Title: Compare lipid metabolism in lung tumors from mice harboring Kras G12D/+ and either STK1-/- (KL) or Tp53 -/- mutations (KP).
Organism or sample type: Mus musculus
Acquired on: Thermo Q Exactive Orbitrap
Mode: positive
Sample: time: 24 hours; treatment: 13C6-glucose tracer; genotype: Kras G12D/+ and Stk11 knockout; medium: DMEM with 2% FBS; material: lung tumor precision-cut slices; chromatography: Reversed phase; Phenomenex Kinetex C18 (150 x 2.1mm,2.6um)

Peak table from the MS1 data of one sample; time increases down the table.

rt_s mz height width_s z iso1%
340 337.235 1.3e6 9 1 21
341 270.315 2.4e6 8 1 19
341 594.160 1.2e6 5 1 31
342 271.274 2.5e6 8 1 17
343 558.421 2.2e6 5 1 25
344 293.209 5.4e6 6 1 16
344 253.216 4.3e6 8 1 19
344 288.253 2.5e6 7 1 18
345 514.395 2.1e6 6 1 24
345 388.305 1.1e6 6 1 22
345 371.326 7.2e5 8 1 26
347 303.232 1.9e6 6 1 24
348 470.369 1.9e6 6 1 24
349 327.078 1.8e6 5 1 18
349 427.353 1.6e6 5 1 25
350 426.342 1.8e6 6 1 18
350 279.195 8.0e5 10 1 18
350 434.311 7.5e5 5 1 19
351 355.152 2.1e6 5 1 14
351 323.267 1.8e6 7 1 17
351 328.215 1.6e6 5 1 15
351 528.410 8.1e5 8 1 31
351 349.237 8.1e5 6 1 22
353 350.305 1.2e6 13 1 25
353 352.321 1.2e6 10 1 23
353 702.478 1.0e6 26 1 47
353 748.541 8.5e5 6 1 22
354 291.195 2.7e6 5 1 20
354 382.316 1.3e6 6 1 18
354 386.326 1.2e6 22 - -
354 408.308 8.2e5 24 - -
354 256.144 7.5e5 5 1 12
354 644.494 1.2e6 5 1 37
354 321.240 1.0e6 29 - -
354 724.451 8.7e5 5 1 32
354 430.888 6.9e5 6 1 10
355 304.300 5.2e6 9 1 21
355 600.468 2.5e6 5 1 31
355 704.515 1.8e6 5 1 39
355 299.258 1.7e6 29 - -
355 355.284 1.1e6 9 1 21
355 680.424 1.0e6 5 1 35
355 484.384 9.0e5 8 1 26
356 292.284 4.6e6 5 1 16
356 556.442 4.2e6 5 1 29
356 377.197 3.5e6 5 1 17
356 297.240 2.6e6 4 - -
356 372.241 1.9e6 5 1 16
356 399.178 1.7e6 6 1 15
356 636.398 1.5e6 4 1 29
356 341.305 1.4e6 25 - -
356 355.215 7.0e6 5 1 17
357 512.415 6.4e6 5 1 28
357 592.372 1.8e6 5 1 26
357 517.371 7.6e5 5 1 22
357 548.346 2.9e6 5 1 29
357 429.318 2.6e6 5 1 22
357 407.336 1.5e6 5 1 25
357 473.344 1.4e6 5 1 25
357 321.263 1.1e6 6 1 18
358 363.310 6.5e6 5 1 22
358 421.223 5.9e6 5 1 18
358 465.249 3.6e6 5 1 20
358 660.489 3.3e6 5 1 31
358 399.241 1.6e6 5 1 19
358 385.292 1.4e6 5 1 20
358 341.266 1.3e6 5 1 17
358 443.205 1.2e6 5 1 21
358 443.267 8.2e5 5 1 26
358 366.300 3.1e6 7 1 22
359 440.358 1.0e6 8 1 19
360 365.136 8.7e5 6 1 22
360 384.311 8.5e5 19 1 31
360 616.463 4.2e6 5 1 32
360 343.154 1.2e6 6 1 17
361 437.374 1.2e6 5 1 27
361 277.237 1.6e6 6 1 15
361 269.247 9.9e5 6 1 23
362 274.274 1.1e6 6 1 16
362 378.264 8.9e5 5 1 23
362 396.332 8.4e5 8 1 15
362 297.242 7.6e5 24 - -
363 572.437 4.6e6 5 1 30
363 288.253 2.1e6 6 1 16
363 490.293 2.0e6 5 1 26
363 335.165 1.8e6 6 1 17
363 357.147 1.3e6 8 1 19
363 441.368 3.0e6 6 1 25
365 343.227 2.7e6 5 1 23
365 413.230 1.0e6 5 1 19
365 325.216 6.8e5 5 1 24
366 365.209 1.2e6 5 1 25
366 528.411 4.2e6 5 1 27
368 304.289 7.2e5 6 - -
369 564.319 7.6e5 5 1 27
369 368.316 2.0e6 26 - -
369 546.309 2.0e6 5 1 24
369 390.298 6.9e5 14 1 18
370 484.384 4.0e6 5 1 26
370 291.253 7.5e5 9 1 22
371 489.298 2.4e6 6 1 21
372 355.224 2.1e6 5 1 16
372 417.336 5.1e6 5 1 29
372 299.162 1.3e6 5 1 13
373 440.358 3.9e6 5 1 23
373 421.232 2.5e6 5 1 20
373 289.154 2.0e6 6 1 13
373 533.336 9.5e5 5 1 25
374 652.382 1.2e6 6 1 36
374 382.295 7.9e5 15 1 27
374 361.222 5.4e6 6 1 20
374 337.273 2.1e6 6 1 24
374 313.143 2.1e6 5 1 22
374 383.204 1.5e6 5 1 18
374 259.154 1.4e6 5 1 14
374 335.125 1.0e6 5 1 21
376 458.292 1.9e6 5 1 23
376 666.397 1.8e6 5 1 40
376 498.285 1.0e6 5 1 24
376 361.273 9.5e5 6 1 26
376 304.289 8.6e5 5 1 18
376 422.287 7.1e5 13 1 21
376 476.303 1.5e6 5 1 22
376 603.293 1.3e6 5 1 28
376 440.282 8.3e5 5 1 27
376 621.303 6.8e5 5 1 33
377 716.494 1.1e6 6 1 46
377 339.157 7.7e5 5 1 13
377 379.305 7.4e5 5 1 21
377 718.530 7.2e5 5 1 40
377 396.332 2.7e6 6 1 21
377 492.308 2.0e6 6 1 22
377 330.264 7.5e5 6 1 17
378 279.159 5.7e6 6 1 17
378 281.247 1.1e6 10 1 19
378 570.282 6.8e5 7 1 31
378 298.347 6.1e6 9 1 21
378 301.141 3.6e6 6 1 17
378 471.318 2.0e6 5 1 23
378 490.290 1.8e6 5 1 23
379 273.185 3.7e6 6 1 19
379 674.504 1.4e6 5 1 33
379 339.289 1.1e6 7 1 21
379 385.306 6.8e5 5 1 23
380 596.355 6.5e6 5 1 31
380 692.413 8.5e5 5 1 40
381 335.279 1.9e6 5 1 17
381 352.305 1.3e6 5 1 19
382 473.266 7.6e5 5 1 28
382 539.276 2.7e6 5 1 28
382 509.287 2.3e6 5 1 23
382 630.478 2.2e6 6 1 36
382 491.276 2.1e6 5 1 27
382 557.287 2.1e6 5 1 36
382 515.276 1.2e6 4 1 22
382 579.269 1.2e6 6 1 31
382 533.287 1.0e6 5 1 23
382 531.269 1.0e6 5 1 23
383 349.180 1.2e6 8 1 20
383 613.381 1.1e6 5 1 26
383 385.273 1.1e6 6 1 28
383 741.646 7.4e5 4 1 52
383 632.353 7.1e5 7 1 35
384 393.308 6.0e6 7 1 23
384 348.289 1.5e6 6 1 24
384 636.386 7.9e5 6 - -
384 430.375 7.6e5 7 1 24
385 355.284 7.8e5 24 1 24
385 308.279 7.3e5 5 1 16
386 586.452 3.7e6 5 1 28
386 291.253 2.4e6 5 1 20
386 730.509 1.4e6 6 1 45
386 420.310 1.2e6 5 1 28
387 542.324 1.9e6 5 1 31
387 624.387 7.4e5 6 1 34
388 416.337 4.1e6 6 1 22
388 368.316 1.3e6 12 1 25
388 299.305 1.1e6 9 1 20
388 479.345 9.0e5 5 - -
389 471.318 6.2e6 5 1 22
389 481.352 8.9e5 5 1 30
389 655.315 8.9e5 5 1 41
390 555.292 6.9e6 5 1 30
390 542.426 4.3e6 5 1 26
390 595.285 1.8e6 5 1 24
390 558.302 1.3e6 4 - -
390 573.303 3.0e6 5 1 28
391 638.402 2.8e6 5 1 28
391 276.289 2.1e6 5 1 16
391 372.347 2.0e6 5 1 25
391 354.336 1.3e6 5 1 27
391 356.246 1.1e6 5 1 16
392 366.300 1.8e6 13 1 22
392 394.329 1.2e6 5 1 22
392 398.326 3.4e6 8 1 24
392 497.333 1.9e6 7 - -
392 498.282 1.0e6 6 1 24
393 498.399 3.9e6 5 1 26
393 516.306 3.9e6 7 1 25
393 496.330 1.6e6 7 - -
396 542.324 4.0e6 5 1 31
396 584.473 9.3e5 5 1 27
397 320.316 2.1e6 5 1 19
397 429.380 1.4e6 19 - -
397 473.297 1.1e6 5 1 13
397 405.228 8.8e5 6 1 20
398 467.277 7.5e6 5 1 24
398 485.287 6.4e6 5 1 25
398 313.273 5.0e6 6 1 21
398 352.321 3.9e6 17 1 23
398 303.289 3.6e6 5 1 19
398 507.269 3.3e6 5 1 21
398 449.266 3.2e6 5 1 23
398 383.246 2.3e6 5 1 22
398 540.447 2.1e6 5 1 29
398 518.324 1.7e6 8 1 30
398 400.272 9.9e5 5 1 16
398 491.307 9.0e5 5 - -
398 604.405 7.6e5 5 1 30
398 452.277 7.4e5 7 - -
398 454.373 3.4e6 6 1 23
398 652.418 2.4e6 5 1 31
399 496.420 3.6e6 5 1 24
399 576.377 1.1e6 5 1 30
399 303.232 8.4e5 8 1 22
399 590.426 7.0e5 6 1 34
399 452.394 3.4e6 5 1 23
399 449.254 1.5e6 5 1 21
399 457.350 8.8e5 6 1 23
400 488.325 4.7e6 5 1 27
400 364.342 4.4e6 5 1 21
400 347.315 3.8e6 5 1 21
400 408.368 3.4e6 5 1 25
400 444.299 3.2e6 6 1 21
400 532.351 3.0e6 5 1 24
400 391.341 1.8e6 5 1 21
400 493.281 1.2e6 5 - -
400 339.289 2.0e6 6 1 21
400 351.298 8.9e5 6 1 17
400 592.361 7.0e5 8 1 34
401 500.276 1.5e6 5 1 30
401 646.452 1.4e6 5 1 39
401 651.407 7.0e5 6 - -
401 581.308 1.1e6 5 1 34
402 482.324 2.7e6 5 1 23
402 487.356 2.5e6 5 1 25
402 655.315 6.9e5 5 1 43
402 410.347 2.6e6 5 1 19
402 688.462 7.0e5 9 - -
403 546.400 8.9e5 7 1 31
403 363.196 8.0e5 8 1 18
404 497.333 5.3e6 7 1 20
404 403.232 3.0e6 5 1 22
404 329.159 1.4e6 5 1 17
404 524.298 8.5e5 7 1 33
404 372.347 3.9e6 6 1 24
404 394.329 2.0e6 5 1 22
404 354.336 1.8e6 5 1 19
405 596.392 9.0e5 6 1 31
405 397.331 6.9e5 13 1 24
405 688.416 2.0e6 6 1 36
405 618.421 1.1e6 6 1 39
406 370.331 6.2e6 21 1 22
406 392.313 2.8e6 20 - -
406 333.242 1.9e6 5 1 21
406 348.289 1.7e6 6 - -
407 452.277 1.9e6 6 1 24
407 349.294 1.5e6 5 1 17
408 366.321 1.1e6 5 1 16
408 502.373 8.9e5 7 1 39
409 493.293 2.4e6 5 1 23
409 533.285 1.2e6 5 1 27
409 511.303 2.4e6 5 1 29
409 475.282 8.7e5 5 1 26
409 324.289 7.5e5 14 - -
410 424.342 3.5e6 6 1 25
410 559.324 2.0e6 5 1 26
410 360.253 1.4e6 5 1 22
410 332.321 9.1e5 7 1 21
410 622.408 7.2e5 12 1 36
411 523.349 5.2e6 5 1 22
411 542.322 4.5e6 5 1 26
411 313.321 2.9e6 13 1 21
411 706.429 1.9e6 6 - -
411 600.468 8.4e5 5 1 37
412 590.321 1.9e6 6 1 33
412 571.349 1.5e6 5 1 25
412 398.326 1.0e6 6 1 19
412 708.408 9.7e5 7 1 36
412 547.349 4.1e6 5 1 26
412 566.322 3.0e6 6 1 29
412 574.339 2.4e6 5 1 27
412 454.329 2.1e6 5 1 23
412 702.478 1.9e6 6 1 52
412 660.468 1.9e6 6 1 45
412 448.342 1.0e6 6 1 28
413 707.433 1.7e6 8 1 38
413 592.350 1.1e6 5 1 25
413 509.337 1.9e6 5 1 22
413 305.268 1.7e6 6 1 18
414 504.306 1.1e6 5 1 26
414 665.423 8.4e5 7 - -
415 718.429 1.3e6 7 1 35
415 556.442 1.2e6 5 1 27
415 517.330 2.7e6 7 1 26
415 632.437 1.6e6 7 1 43
415 637.392 1.0e6 6 1 42
416 478.293 2.4e6 5 1 28
417 722.424 1.1e6 10 1 32
417 382.262 8.0e5 5 1 19
417 508.340 7.2e5 7 - -
417 526.293 6.0e6 5 1 29
417 524.275 1.3e6 5 1 27
417 692.413 1.0e6 16 - -
417 548.274 7.9e5 5 1 32
417 529.302 7.3e5 6 1 26
418 348.274 1.1e6 5 1 19
418 505.302 7.7e5 5 1 21
418 445.308 4.0e6 5 1 20
418 311.294 1.9e6 5 1 20
420 666.397 7.6e5 8 - -
420 326.378 5.6e6 9 1 23
420 512.416 1.7e6 5 1 28
420 471.379 1.0e6 5 1 27
421 486.323 3.0e6 5 1 24
421 332.320 1.2e6 5 1 21
421 261.242 1.1e6 5 1 16
421 468.313 1.1e6 5 1 24
421 526.315 1.0e6 5 1 25
421 545.333 7.4e5 6 1 22
421 590.321 5.0e6 5 1 31
421 504.334 2.8e6 5 1 26
422 571.349 3.3e6 5 1 27
422 547.349 7.2e6 5 1 24
422 566.321 6.9e6 5 1 30
425 390.297 3.4e6 5 1 23
425 646.452 2.3e6 5 1 45
425 468.389 2.3e6 5 1 26
425 624.386 2.0e6 7 1 32
425 427.364 1.4e6 6 1 23
425 653.412 1.1e6 6 1 32
425 672.384 9.1e5 4 1 40
425 694.464 8.5e5 5 1 40
425 356.315 7.0e5 4 1 31
425 650.402 7.5e6 6 1 46
425 350.305 3.7e6 8 1 25
425 748.439 8.5e5 13 1 22
426 636.386 4.9e6 7 1 35
426 548.274 1.8e6 6 1 23
426 704.412 1.3e6 23 - -
426 422.323 9.3e5 7 1 28
426 570.355 1.8e6 5 1 29
426 529.302 1.6e6 6 1 23
426 405.263 9.2e5 6 - -
427 478.292 5.9e6 5 1 22
427 524.274 2.1e6 7 1 28
427 505.302 1.4e6 5 1 22
428 508.339 1.6e6 8 1 30
428 555.387 1.4e6 6 1 30
428 509.383 1.1e6 6 1 54
428 513.396 7.7e5 6 1 20
428 478.329 1.3e6 5 - -
428 511.390 1.1e6 6 1 34
429 534.295 1.8e6 7 1 26
429 521.331 1.6e6 7 1 24
429 507.375 9.0e5 6 - -
429 508.379 7.5e5 6 - -
429 718.428 3.0e6 6 1 38
429 638.402 1.9e6 11 1 39
430 424.363 2.5e6 5 1 21
430 520.328 1.0e6 6 - -
430 452.277 8.7e5 6 1 21
431 732.444 7.3e5 7 - -
432 546.355 1.3e6 6 1 31
432 300.289 3.1e6 8 1 19
432 307.333 1.9e6 9 1 19
432 528.308 1.3e6 5 1 23
432 678.435 1.3e6 6 - -
432 326.305 8.7e5 21 1 22
432 744.444 8.6e5 7 1 36
433 289.323 1.6e6 9 1 20
434 454.292 6.5e6 5 1 22
434 282.279 3.3e6 8 1 19
434 476.274 8.0e5 4 1 25
434 682.428 2.6e6 6 1 35
434 402.357 2.5e6 7 1 24
434 457.303 1.3e6 5 1 19
435 634.369 3.1e6 5 1 32
435 668.413 1.7e6 5 1 32
435 583.370 1.6e6 5 1 28
435 329.247 1.5e6 5 1 23
435 698.400 1.4e6 5 1 42
435 674.402 7.6e5 7 - -
435 351.229 6.1e6 5 1 24
435 648.385 5.6e6 5 1 29
435 258.279 1.0e6 6 1 18
435 652.418 9.4e5 6 1 38
436 660.468 4.7e6 4 1 50
436 597.386 4.3e6 6 1 30
436 665.423 2.2e6 4 1 44
